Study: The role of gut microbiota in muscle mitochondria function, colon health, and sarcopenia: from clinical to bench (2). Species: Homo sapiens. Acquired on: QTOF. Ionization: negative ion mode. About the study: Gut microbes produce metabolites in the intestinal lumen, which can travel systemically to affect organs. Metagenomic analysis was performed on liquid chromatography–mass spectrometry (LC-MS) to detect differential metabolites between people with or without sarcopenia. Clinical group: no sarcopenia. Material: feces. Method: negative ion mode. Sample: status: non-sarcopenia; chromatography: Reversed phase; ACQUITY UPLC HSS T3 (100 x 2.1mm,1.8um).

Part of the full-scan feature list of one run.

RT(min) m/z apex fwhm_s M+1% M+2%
7.78 493.356 1.1e3 3 - -
7.78 211.000 3.5e2 34 - -
7.79 494.361 6.3e2 3 - -
7.80 243.790 5.2e2 54 - -
7.80 270.974 4.1e2 8 - -
7.80 117.019 3.3e2 4 - -
7.81 438.261 1.1e3 3 - -
7.81 634.887 2.9e2 14 - -
7.82 497.293 5.5e2 11 - -
7.82 171.104 3.0e2 7 - -
7.82 160.936 2.9e2 2 - -
7.83 349.214 8.3e2 3 - -
7.84 376.233 5.4e2 2 - -
7.84 178.834 4.2e2 26 - -
7.85 119.947 4.5e2 19 - -
7.85 101.002 4.1e2 35 - -
7.85 193.816 3.1e2 5 - -
7.86 141.017 9.7e2 36 - -
7.86 425.245 4.8e2 2 - -
7.86 176.837 4.2e2 25 - -
7.87 451.215 3.9e2 9 - -
7.89 281.248 1.3e3 41 22 -
7.89 194.927 4.1e2 15 - -
7.89 331.191 3.2e2 2 - -
7.90 143.991 3.6e2 21 - -
7.90 280.622 2.9e2 3 - -
7.91 172.884 5.2e2 51 - -
7.91 191.858 3.2e2 18 - -
7.91 591.205 6.9e2 3 - -
7.91 198.907 5.4e2 26 - -
7.91 420.251 4.9e2 3 - -
7.91 247.893 3.2e2 11 - -
7.91 650.865 2.7e2 4 - -
7.92 555.228 5.4e2 2 - -
7.92 691.129 3.9e2 2 - -
7.92 673.162 3.7e2 2 - -
7.92 189.860 2.9e2 3 - -
7.93 284.930 2.7e2 3 - -
7.93 500.914 2.3e2 6 - -
7.95 408.250 6.1e2 3 - -
7.95 515.303 5.9e2 8 - -
7.95 183.175 5.4e2 46 - -
7.95 551.196 4.1e2 2 - -
7.96 469.225 4.3e2 5 - -
7.96 554.243 3.6e2 2 - -
7.97 222.829 2.6e2 4 - -
7.98 241.216 7.5e2 4 - -
7.98 620.223 4.8e2 6 - -
7.98 160.935 4.0e2 5 - -
7.99 523.238 8.1e2 5 - -
7.99 538.187 7.0e2 5 - -
8.01 218.082 9.6e2 3 - -
8.01 578.142 7.2e2 2 - -
8.01 463.306 6.2e2 4 - -
8.01 117.020 5.1e2 8 - -
8.01 464.150 4.6e2 2 - -
8.01 402.149 3.6e2 2 - -
8.01 429.258 3.8e2 2 - -
8.01 60.988 2.7e2 3 - -
8.02 529.866 3.7e2 26 - -
8.02 159.939 2.7e2 9 - -
8.03 279.767 3.6e2 12 - -
8.05 178.834 3.8e2 4 - -
8.05 189.861 3.2e2 5 - -
8.06 197.906 1.3e3 22 - -
8.06 199.902 6.2e2 21 - -
8.06 247.892 3.0e2 3 - -
8.06 241.793 8.0e2 54 - -
8.06 170.887 7.7e2 25 - -
8.06 160.935 4.0e2 12 - -
8.07 218.876 9.1e2 30 - -
8.07 98.957 3.5e2 5 - -
8.07 650.865 3.3e2 17 - -
8.07 194.928 2.6e2 5 - -
8.08 119.948 4.3e2 3 - -
8.08 197.962 3.6e2 10 - -
8.09 193.816 3.6e2 5 - -
8.10 548.181 7.1e2 2 - -
8.11 473.287 8.7e2 4 - -
8.11 471.324 7.5e2 3 - -
8.11 495.367 6.4e2 3 - -
8.11 511.233 3.6e2 3 - -
8.11 552.125 7.7e2 4 - -
8.11 487.271 7.2e2 3 - -
8.11 449.243 6.9e2 3 - -
8.11 454.279 6.4e2 3 - -
8.11 805.558 6.0e2 2 - -
8.11 573.194 4.9e2 3 - -
8.11 491.207 3.6e2 2 - -
8.11 497.293 2.9e2 3 - -
8.12 554.123 6.7e2 3 - -
8.12 178.835 2.7e2 3 - -
8.13 515.302 2.7e2 2 - -
8.14 496.219 6.5e2 5 - -
8.14 592.244 4.9e2 2 - -
8.15 499.308 8.4e2 10 - -
8.15 196.038 3.3e2 2 - -
8.16 899.511 6.6e2 3 - -
8.16 536.228 6.1e2 4 - -
8.16 894.513 2.9e2 2 - -
8.16 498.217 2.5e2 2 - -
8.16 117.020 3.8e2 9 - -
8.16 501.255 3.7e2 3 - -
8.17 520.263 4.2e2 2 - -
8.18 602.228 1.3e3 3 36 -
8.18 643.205 9.9e2 3 34 -
8.18 270.974 4.0e2 19 - -
8.19 629.137 7.8e2 3 41 -
8.19 315.253 3.6e2 4 - -
8.20 210.949 7.4e2 4 - -
8.20 277.770 2.8e2 4 - -
8.21 523.308 1.0e3 7 - -
8.21 279.768 3.5e2 4 - -
8.21 201.905 3.1e2 3 - -
8.21 770.861 3.0e2 37 - -
8.21 309.206 1.2e3 3 - -
8.21 211.946 5.9e2 5 - -
8.21 194.928 3.6e2 4 - -
8.21 143.868 3.5e2 6 - -
8.21 247.893 3.3e2 3 - -
8.22 592.158 7.7e2 4 - -
8.22 446.139 6.6e2 3 - -
8.22 259.815 3.2e2 3 - -
8.22 176.837 3.0e2 3 - -
8.23 225.926 1.3e3 6 - -
8.23 514.142 9.5e2 3 - -
8.23 195.933 4.7e2 6 - -
8.23 198.907 4.0e2 4 - -
8.23 524.311 4.0e2 5 - -
8.23 257.212 3.4e2 6 - -
8.24 201.025 6.5e2 35 - -
8.24 199.902 4.7e2 6 - -
8.24 199.171 3.9e2 8 - -
8.24 551.302 3.0e2 6 - -
8.24 255.196 2.7e2 2 - -
8.25 285.206 3.9e2 2 - -
8.26 473.287 6.6e2 5 - -
8.26 487.272 3.6e2 5 - -
8.27 576.187 9.1e2 4 39 -
8.28 531.201 5.3e2 4 - -
8.28 884.517 4.8e2 3 - -
8.28 511.233 4.3e2 3 - -
8.28 143.868 4.2e2 2 - -
8.28 556.120 4.0e2 3 - -
8.28 477.228 3.4e2 5 - -
8.29 552.125 1.1e3 4 28 108
8.29 516.148 6.4e2 3 - -
8.29 518.146 3.5e2 3 - -
8.30 573.194 8.8e2 4 - -
8.30 137.892 8.3e2 10 - -
8.30 847.535 5.0e2 3 - -
8.30 848.539 4.7e2 2 - -
8.30 493.293 4.6e2 58 - -
8.30 575.191 4.1e2 3 - -
8.30 145.865 3.4e2 8 - -
8.31 826.555 5.7e2 2 - -
8.31 101.925 4.2e2 7 - -
8.31 422.267 3.8e2 3 - -
8.31 505.276 3.1e2 3 - -
8.32 534.192 7.1e2 5 - -
8.32 574.196 4.9e2 4 - -
8.33 871.609 9.9e2 3 71 -
8.34 597.176 4.3e2 3 - -
8.35 435.330 1.0e3 4 - -
8.35 893.591 8.9e2 4 42 -
8.35 534.266 7.9e2 3 52 -
8.35 599.174 4.6e2 3 - -
8.35 351.230 3.9e2 2 - -
8.35 500.913 3.9e2 3 - -
8.36 892.587 9.7e2 4 - -
8.36 534.303 8.6e2 4 45 -
8.36 315.253 8.6e2 4 - -
8.36 895.660 8.5e2 3 90 -
8.36 171.139 8.2e2 4 - -
8.36 498.324 5.8e2 3 - -
8.36 378.248 4.8e2 2 - -
8.36 495.301 4.2e2 4 - -
8.36 532.186 3.8e2 2 - -
8.37 518.338 6.0e2 4 - -
8.37 494.293 5.7e2 6 - -
8.37 576.252 4.6e2 4 - -
8.38 496.293 2.4e2 3 - -
8.39 143.991 3.2e2 5 - -
8.40 495.367 7.9e2 4 - -
8.41 229.181 4.4e2 2 - -
8.41 471.323 3.3e2 3 - -
8.41 551.302 2.5e2 3 - -
8.41 257.819 5.4e2 17 - -
8.41 243.790 3.5e2 5 - -
8.41 102.924 3.3e2 4 - -
8.41 186.158 3.0e2 5 - -
8.42 281.248 6.5e2 20 - -
8.43 216.880 7.9e2 18 - -
8.43 211.946 5.1e2 3 - -
8.43 221.843 3.6e2 4 - -
8.43 145.865 3.0e2 3 - -
8.44 255.821 5.2e2 16 - -
8.45 241.180 7.4e2 29 - -
8.45 219.845 6.1e2 6 - -
8.45 201.905 2.9e2 4 - -
8.46 101.925 2.9e2 6 - -
8.47 522.191 1.3e3 4 32 -
8.47 511.272 5.2e2 9 - -
8.47 845.539 4.5e2 2 - -
8.48 453.231 9.5e2 10 - -
8.48 507.243 7.9e2 4 - -
8.48 676.055 4.2e2 2 - -
8.48 480.229 3.5e2 3 - -
8.48 500.912 3.1e2 3 - -
8.50 449.326 8.7e2 3 - -
8.50 415.279 3.3e2 2 - -
8.51 216.854 4.0e2 11 - -
8.51 770.861 3.0e2 16 - -
8.51 204.970 2.3e2 4 - -
8.53 515.303 8.0e2 6 - -
8.53 493.291 2.8e2 5 - -
8.54 225.926 1.1e3 16 - -
8.54 172.884 3.9e2 16 - -
8.54 255.197 3.1e2 10 - -
8.54 102.924 2.8e2 5 - -
8.54 143.991 2.7e2 2 - -
8.55 195.933 5.6e2 19 - -
8.55 540.223 3.0e2 7 - -
8.56 211.946 5.8e2 9 - -
8.56 176.837 3.3e2 3 - -
8.57 394.181 1.0e3 3 - -
8.57 241.793 7.5e2 9 - -
8.57 244.199 4.2e2 18 - -
8.57 198.907 3.5e2 4 - -
8.60 243.790 4.3e2 9 - -
8.60 199.902 4.2e2 17 - -
8.60 218.876 6.7e2 19 - -
8.60 270.974 3.1e2 10 - -
8.61 170.887 5.7e2 18 - -
8.61 460.282 5.7e2 3 - -
8.61 145.865 2.6e2 9 - -
8.62 222.952 9.2e2 18 - -
8.62 210.949 6.3e2 9 - -
8.62 415.280 3.8e2 3 - -
8.62 255.196 3.3e2 3 - -
8.63 197.906 1.0e3 19 - -
8.63 192.958 4.6e2 29 - -
8.64 141.017 1.0e3 30 - -
8.64 197.190 4.9e2 27 - -
8.64 143.991 3.3e2 4 - -
8.65 201.905 3.8e2 9 - -
8.65 514.336 4.9e2 3 - -
8.65 101.925 3.2e2 9 - -
8.65 204.970 2.6e2 3 - -
8.66 430.145 6.0e2 2 - -
8.67 386.155 1.0e3 3 - -
8.67 360.103 7.7e2 3 - -
8.67 908.529 6.7e2 4 63 -
8.67 562.147 5.4e2 3 - -
8.67 510.235 5.1e2 4 - -
8.67 515.274 2.8e2 3 - -
8.68 255.197 4.1e2 10 - -
8.68 558.203 3.8e2 2 - -
8.68 550.244 3.6e2 3 - -
8.69 927.541 5.3e2 3 - -
8.69 534.280 4.4e2 4 - -
8.70 201.025 6.2e2 50 - -
8.70 60.988 4.1e2 22 - -
8.70 770.861 3.7e2 4 - -
8.70 592.194 2.9e2 3 - -
8.71 218.082 9.1e2 3 - -
8.74 660.061 2.9e2 2 - -
8.75 243.790 3.6e2 6 - -
8.76 533.258 4.5e2 3 - -
8.76 904.534 3.3e2 2 - -
8.77 548.207 9.9e2 4 40 -
8.77 557.319 7.5e2 4 - -
8.78 554.344 9.7e2 4 36 -
8.78 530.297 4.2e2 4 - -
8.78 497.292 3.3e2 5 - -
8.78 480.308 2.8e2 2 - -
8.80 102.924 3.5e2 13 - -
8.80 295.227 3.1e2 4 - -
8.80 241.793 4.8e2 32 - -
8.80 219.845 4.0e2 4 - -
8.81 255.821 3.5e2 7 - -
8.83 537.323 5.6e2 5 - -
8.83 204.970 3.7e2 10 - -
8.83 198.907 2.6e2 3 - -
8.84 211.000 2.4e2 3 - -
8.85 541.226 4.7e2 7 - -
8.85 904.535 4.0e2 3 - -
8.85 612.892 2.5e2 3 - -
8.86 555.171 1.2e3 8 - -
8.86 556.181 5.8e2 8 - -
8.87 933.479 7.1e2 5 54 -
8.87 911.499 6.0e2 5 52 -
8.87 477.145 3.9e2 3 - -
8.89 498.147 5.0e2 3 - -
8.89 577.154 3.5e2 4 - -
8.89 219.845 2.9e2 2 - -
8.90 295.227 5.0e2 3 - -
8.92 257.819 3.4e2 5 - -
8.92 198.907 3.3e2 5 - -
8.93 197.190 3.6e2 7 - -
8.93 243.791 3.3e2 7 - -
8.94 195.932 3.4e2 6 - -
8.95 211.946 3.4e2 7 - -
8.96 219.844 3.8e2 4 - -
8.98 210.949 4.1e2 5 - -
8.98 192.958 3.7e2 8 - -
8.98 119.947 3.2e2 4 - -
9.00 983.989 3.5e2 15 - -
9.00 200.173 2.5e2 4 - -
9.01 500.912 3.3e2 25 - -
9.03 521.259 7.9e2 4 - -
9.03 873.570 5.1e2 2 - -
9.03 612.893 2.8e2 4 - -
9.04 160.936 4.0e2 57 - -
9.04 494.241 3.9e2 3 - -
9.05 255.196 5.4e2 29 - -
9.05 82.954 3.1e2 13 - -
9.07 466.292 8.8e2 6 - -
9.08 269.211 5.5e2 10 - -
9.08 429.296 3.8e2 7 - -
9.10 257.211 1.3e3 33 - -
9.10 295.264 2.9e2 3 - -
9.10 786.840 2.8e2 3 - -
9.11 219.845 3.2e2 5 - -
9.12 257.819 2.5e2 5 - -
9.14 243.790 3.2e2 3 - -
9.15 198.906 3.0e2 9 - -
9.15 211.170 2.8e2 3 - -
9.16 199.902 3.9e2 15 - -
9.19 59.015 5.8e2 82 - -
9.19 500.913 3.2e2 9 - -
9.21 983.989 2.9e2 8 - -
9.22 192.958 2.7e2 3 - -
9.24 566.217 3.8e2 2 - -
9.24 143.991 2.7e2 9 - -
9.24 239.067 2.7e2 5 - -
9.26 333.219 4.7e2 2 - -
9.26 457.292 3.1e2 2 - -
9.26 482.251 2.7e2 3 - -
9.27 97.931 5.7e2 116 - -
9.27 478.165 3.7e2 3 - -
9.28 411.265 4.4e2 3 - -
9.29 328.248 4.7e2 3 - -
9.29 253.793 2.8e2 2 - -
9.31 100.926 1.2e3 166 - -
9.31 119.947 4.5e2 18 - -
9.31 82.954 3.1e2 9 - -
9.33 174.967 3.2e2 10 - -
9.34 285.243 6.7e2 3 - -
9.34 571.334 9.1e2 5 - -
9.34 544.315 4.3e2 4 - -
9.35 568.360 9.8e2 4 - -
9.35 626.274 5.2e2 4 - -
9.36 983.989 2.6e2 9 - -
9.39 463.300 3.9e2 9 - -
9.39 373.274 3.7e2 4 - -
9.40 101.002 4.9e2 81 - -
9.41 255.196 3.2e2 6 - -
9.44 257.211 4.1e2 2 - -
9.44 194.989 3.4e2 5 - -
9.44 249.963 2.9e2 8 - -
9.44 160.936 2.8e2 5 - -
9.45 119.947 3.3e2 8 - -
9.49 271.227 7.9e2 36 - -
9.52 211.170 3.3e2 3 - -
9.53 482.251 4.5e2 8 - -
9.57 199.170 1.1e3 4 - -
9.57 101.925 4.3e2 44 - -
9.59 213.186 1.2e3 35 - -
9.60 450.298 7.1e2 4 - -
9.61 82.954 3.1e2 13 - -
9.61 239.066 2.8e2 6 - -
9.64 255.791 3.3e2 6 - -
9.65 119.947 3.0e2 4 - -
9.67 253.794 4.7e2 19 - -
9.67 194.989 3.6e2 5 - -
9.67 101.925 3.1e2 2 - -
9.70 983.989 3.6e2 24 - -
9.71 236.816 3.6e2 8 - -
9.72 379.314 5.2e2 3 - -
9.73 773.566 4.8e2 2 - -
9.74 433.247 4.5e2 3 - -
9.75 460.266 1.2e3 5 - -
9.76 457.291 5.0e2 5 - -
9.76 515.206 4.4e2 3 - -
9.76 138.890 3.7e2 3 - -
9.78 235.821 2.6e2 4 - -
9.80 219.977 3.0e2 3 - -
9.83 236.816 3.5e2 8 - -
9.84 357.216 5.2e2 3 - -
9.85 103.977 7.2e2 96 - -
9.85 621.505 4.0e2 2 - -
9.86 381.260 1.2e3 4 - -
9.87 435.231 4.5e2 3 - -
9.87 405.260 4.1e2 2 - -
9.88 342.263 4.2e2 3 - -
9.88 119.948 3.1e2 5 - -
9.89 225.185 4.4e2 3 - -
9.93 358.250 8.7e2 2 - -
9.93 382.295 8.4e2 3 - -
